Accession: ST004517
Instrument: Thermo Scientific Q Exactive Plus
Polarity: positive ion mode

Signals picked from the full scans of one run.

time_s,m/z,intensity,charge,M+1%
468,723.4364,5.9e5,1,39
468,562.3066,7.8e5,1,27
468,321.1445,5.8e5,1,20
468,295.2115,4.4e5,-,-
469,360.2066,9.1e5,2,32
469,368.7198,5.1e5,2,28
469,518.3166,4.3e5,1,22
470,424.1897,3.7e6,1,23
470,122.0270,4.4e5,-,-
472,253.1508,1.5e6,2,24
472,380.2002,8.3e5,1,21
473,754.4424,1.1e6,1,35
473,431.2723,7.5e5,2,42
473,395.1964,6.7e5,1,24
473,430.3009,4.3e5,1,24
475,377.7251,3.0e6,2,31
475,369.2119,1.7e6,2,31
477,575.3269,1.0e6,1,28
477,569.3290,6.3e5,1,31
477,424.1897,4.1e6,1,22
477,784.4892,4.0e6,1,36
477,303.1703,2.0e6,1,21
477,415.2772,2.0e6,2,40
477,471.2410,5.5e5,1,33
477,118.0651,4.6e5,-,-
478,163.1329,9.6e5,1,8
478,393.2287,9.3e5,2,41
479,380.2002,8.5e5,1,22
479,453.2851,7.4e5,-,-
479,390.7330,4.7e5,-,-
480,382.2197,8.9e5,2,43
482,420.2489,5.1e5,-,-
483,606.3326,7.8e5,-,-
483,798.4685,7.2e5,-,-
483,364.2432,4.9e5,2,38
484,360.1650,3.7e6,1,16
484,343.1386,2.4e6,1,17
484,388.1963,2.0e6,1,19
485,365.1204,1.5e6,1,17
485,391.2246,1.5e6,2,41
485,237.0756,1.1e6,1,10
485,399.7381,3.0e6,2,35
485,394.2156,1.4e6,1,21
485,422.2666,8.6e5,2,35
487,828.5147,3.1e6,1,36
487,437.2900,2.2e6,2,46
487,444.2434,1.6e6,1,19
487,425.7520,4.5e5,2,53
487,415.2414,1.1e6,2,40
487,408.2128,6.2e5,1,26
488,475.2981,7.2e5,2,47
489,619.3529,9.6e5,1,29
489,404.2326,8.7e5,2,42
489,271.0600,6.8e5,1,16
491,420.2490,5.8e5,1,18
493,394.2157,1.3e6,1,19
493,119.0491,4.8e5,-,-
494,459.2234,9.4e5,-,-
494,386.2563,6.8e5,2,31
494,171.1016,4.5e5,-,-
494,842.4944,4.5e5,1,40
495,421.7510,3.0e6,2,40
495,413.2377,1.5e6,2,37
495,222.1125,1.4e6,1,13
495,444.2800,7.5e5,2,36
495,305.1494,6.7e5,1,16
495,120.0806,4.4e5,-,-
495,872.5413,1.8e6,1,43
495,459.3031,1.8e6,2,50
495,650.3586,7.8e5,1,29
495,457.2648,4.6e5,-,-
496,337.1755,1.4e6,1,18
496,430.2083,8.7e5,1,19
496,240.1429,4.8e5,-,-
497,437.2542,1.0e6,2,48
497,551.2701,8.6e5,1,27
497,316.1542,6.3e5,-,-
497,497.3111,5.8e5,2,51
498,426.2456,7.5e5,2,43
498,91.0542,5.7e5,-,-
499,253.1508,1.7e6,2,27
500,349.2200,2.3e6,2,32
500,340.7068,1.4e6,2,31
500,475.2911,1.3e6,1,26
500,229.1436,9.5e5,1,12
500,318.1962,9.1e5,2,36
500,663.3793,4.8e5,1,37
501,271.0601,9.6e5,1,17
503,443.7642,3.3e6,2,41
503,435.2509,1.6e6,2,42
503,430.2081,7.6e5,1,22
503,466.2931,5.6e5,2,43
503,408.2693,5.3e5,2,46
503,432.2226,2.3e6,1,18
503,387.1646,2.0e6,1,19
503,481.3162,1.5e6,2,43
503,488.2695,1.5e6,1,24
503,916.5674,1.3e6,1,45
503,409.1466,1.2e6,1,20
503,237.0753,4.8e5,-,-
504,519.3241,7.1e5,2,50
504,227.1277,7.0e5,1,13
506,204.0855,1.7e6,2,21
506,459.2672,1.2e6,2,43
506,407.1632,9.8e5,1,24
506,400.2902,4.6e5,1,20
507,484.2760,7.7e5,1,23
507,448.2586,6.4e5,2,45
507,261.1233,1.5e6,1,15
507,252.1429,1.0e6,2,30
508,176.0705,4.4e6,1,11
508,130.0651,1.5e6,-,-
508,694.3849,6.2e5,1,33
511,724.4314,3.8e6,1,31
511,465.7771,3.1e6,2,39
511,362.7196,2.9e6,2,33
511,457.2637,1.6e6,2,43
511,340.2089,1.5e6,2,31
511,488.3062,5.7e5,2,39
511,354.2064,5.3e5,2,41
511,503.3293,1.3e6,2,54
511,960.5935,1.1e6,1,41
511,430.2823,6.2e5,2,51
512,218.2114,3.4e6,1,12
512,541.3369,6.9e5,2,54
513,174.1851,7.7e5,-,-
514,88.0757,2.3e6,-,-
514,470.2716,7.1e5,2,41
515,481.2802,1.5e6,2,39
515,127.0154,3.2e6,-,-
515,228.1359,2.1e6,1,7
515,205.0600,6.9e5,-,-
516,468.2488,1.1e6,1,26
517,510.3194,4.7e5,2,55
519,487.7902,3.0e6,2,50
519,479.2768,1.6e6,2,48
519,431.1909,1.6e6,1,23
519,532.2957,1.4e6,1,24
519,525.3428,1.3e6,2,47
519,476.2486,1.2e6,1,21
519,378.2225,8.4e5,2,28
519,468.3065,6.3e5,1,27
519,738.4108,5.7e5,1,32
519,453.1727,4.8e5,1,22
519,1004.6200,8.5e5,1,45
519,452.2956,5.8e5,2,42
519,563.3506,5.7e5,2,52
520,384.7329,3.4e6,2,36
520,768.4581,2.0e6,1,37
520,362.2222,1.4e6,2,38
520,376.2197,8.1e5,2,32
521,202.1437,6.0e5,-,-
521,492.2849,5.1e5,2,46
522,503.2935,1.2e6,2,48
525,468.2492,1.5e6,1,24
526,509.8035,2.6e6,2,47
526,501.2901,1.4e6,2,49
526,547.3562,1.2e6,2,48
526,1048.6467,9.5e5,1,59
526,585.3637,5.5e5,2,63
527,468.3066,5.8e5,1,33
527,474.3085,5.2e5,2,55
527,309.2271,4.0e6,1,16
527,343.1323,6.3e5,1,20
528,326.2536,1.2e6,1,15
528,400.2357,1.1e6,2,37
528,514.2979,5.0e5,2,50
528,391.7224,4.3e5,2,33
529,254.1586,5.2e5,2,23
530,406.7459,4.1e6,2,40
530,812.4841,1.5e6,1,39
530,398.2326,1.3e6,2,34
530,384.2351,1.2e6,-,-
530,525.3064,1.1e6,2,54
531,335.1600,7.7e5,1,23
531,576.3221,1.1e6,1,28
532,531.8162,2.5e6,2,57
532,523.3028,1.5e6,2,52
532,475.2170,1.1e6,1,27
532,520.2746,6.9e5,1,23
532,569.3697,6.2e5,2,64
532,408.1649,5.6e5,1,22
534,202.1436,9.8e5,1,8
535,324.2379,7.1e5,1,16
535,536.3107,4.7e5,2,52
535,547.3192,1.1e6,2,49
535,281.1018,6.3e5,-,-
535,262.1648,4.4e5,-,-
536,303.1702,3.2e6,1,18
537,267.1226,2.4e6,1,13
537,422.2486,1.4e6,2,41
537,413.7354,6.2e5,2,35
537,249.1121,5.4e5,-,-
538,420.2456,1.5e6,2,40
538,262.1437,1.1e6,1,16
538,856.5100,9.1e5,1,41
538,406.2480,8.4e5,-,-
538,320.1851,5.4e5,1,30
539,553.8295,2.1e6,2,50
539,545.3159,1.2e6,2,57
